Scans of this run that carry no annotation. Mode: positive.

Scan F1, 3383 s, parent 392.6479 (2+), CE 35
129.991|0.28  145.053|0.08  274.226|0.08  275.154|0.08  277.162|0.28
313.279|0.08  327.330|0.26  328.169|0.39  341.029|0.11  355.307|0.11
360.533|0.12  361.326|0.29  374.262|0.12  379.228|0.12  382.916|0.48
383.926|1.00  384.809|0.10  490.353|0.10  508.278|0.27  638.389|0.08
653.371|0.16  655.381|0.37

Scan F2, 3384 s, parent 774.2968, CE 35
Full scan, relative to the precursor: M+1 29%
271.085|0.14  433.287|0.08  447.290|0.04  591.345|0.10  609.292|0.14
627.232|0.16  645.279|0.18  699.261|0.09  720.200|0.22  724.225|0.04
737.535|0.05  738.352|0.59  742.383|0.13  756.205|1.00

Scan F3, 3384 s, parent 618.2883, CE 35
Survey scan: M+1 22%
217.097|0.06  233.134|0.07  258.995|0.11  277.268|0.14  439.261|0.67
456.651|0.04  457.313|0.38  471.399|0.05  475.270|0.15  525.308|0.04
543.401|0.09  568.336|0.08  582.358|0.05  586.231|0.03  599.678|0.08
600.330|1.00

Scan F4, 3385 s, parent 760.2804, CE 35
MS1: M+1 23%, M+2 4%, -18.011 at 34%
528.244|0.03  595.290|0.09  613.297|0.63  630.745|0.05  631.440|0.10
685.400|0.04  724.331|0.51  742.245|1.00

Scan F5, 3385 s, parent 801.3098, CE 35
274.175|0.04  343.165|0.11  491.324|0.07  509.257|0.09  578.298|0.06
635.381|0.13  636.476|0.12  653.358|1.00  654.348|0.19  671.262|0.26
672.401|0.05  725.425|0.05  764.362|0.17  765.395|0.04  782.294|0.73
783.416|0.12

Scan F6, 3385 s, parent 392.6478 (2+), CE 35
129.943|0.28  274.195|0.07  277.279|0.37  313.180|0.10  327.234|0.23
328.226|0.53  341.396|0.12  355.198|0.10  360.249|0.11  361.248|0.28
374.299|0.10  379.200|0.11  383.160|0.49  383.978|1.00  384.817|0.07
493.243|0.10  508.152|0.19  638.413|0.11  653.263|0.09  654.557|0.08
655.383|0.49  656.436|0.07

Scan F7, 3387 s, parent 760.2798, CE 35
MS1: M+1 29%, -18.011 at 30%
528.223|0.04  567.342|0.03  595.350|0.10  612.265|0.04  613.330|0.60
630.527|0.03  631.370|0.14  685.473|0.03  723.768|0.05  724.406|0.46
742.234|1.00

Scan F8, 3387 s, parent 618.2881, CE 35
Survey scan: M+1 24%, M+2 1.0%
217.097|0.08  233.148|0.08  259.111|0.13  277.220|0.22  439.264|0.82
440.353|0.04  457.181|0.49  471.316|0.08  475.256|0.16  525.362|0.03
543.293|0.13  568.412|0.07  582.404|0.03  599.557|0.11  600.399|1.00

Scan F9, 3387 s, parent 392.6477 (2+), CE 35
129.926|0.21  145.039|0.05  274.212|0.06  277.101|0.34  311.213|0.05
313.256|0.06  327.409|0.11  328.188|0.44  341.446|0.07  343.034|0.05
361.196|0.22  375.055|0.07  379.236|0.07  382.921|0.18  383.913|1.00
384.884|0.06  493.374|0.08  508.184|0.25  638.412|0.12  653.319|0.08
655.346|0.38  656.454|0.07

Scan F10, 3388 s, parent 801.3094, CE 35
274.146|0.05  343.169|0.12  472.315|0.03  491.387|0.08  509.391|0.08
578.354|0.08  635.327|0.12  636.323|0.15  653.319|1.00  654.332|0.21
671.262|0.28  672.381|0.06  707.386|0.04  725.288|0.05  764.308|0.18
765.456|0.05  782.341|0.70  783.421|0.16

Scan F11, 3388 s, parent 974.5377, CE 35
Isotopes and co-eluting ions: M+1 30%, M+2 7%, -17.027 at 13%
632.333|0.11  649.434|0.12  698.439|0.09  724.514|0.10  770.076|0.07
809.531|0.17  812.375|0.08  827.139|0.73  827.764|0.12  845.498|0.63
896.049|0.14  899.767|0.06  929.297|0.11  930.431|0.10  931.487|0.16
954.625|0.15  956.416|1.00

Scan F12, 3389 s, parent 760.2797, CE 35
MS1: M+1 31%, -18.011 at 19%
528.206|0.05  567.429|0.04  595.383|0.14  612.381|0.06  613.345|0.89
630.494|0.04  631.261|0.21  685.311|0.06  724.288|0.85  741.849|0.42
742.452|1.00

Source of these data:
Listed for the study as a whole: Petroselinum crispum, blank sample
MS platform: LTQ-FT (Thermo Fisher Scientific)
Sample: treatment: cultivation shelf grown, 34S labeled; organism: Petroselinum crispum; tissue: root
Project: LC-MS analysis of parsley
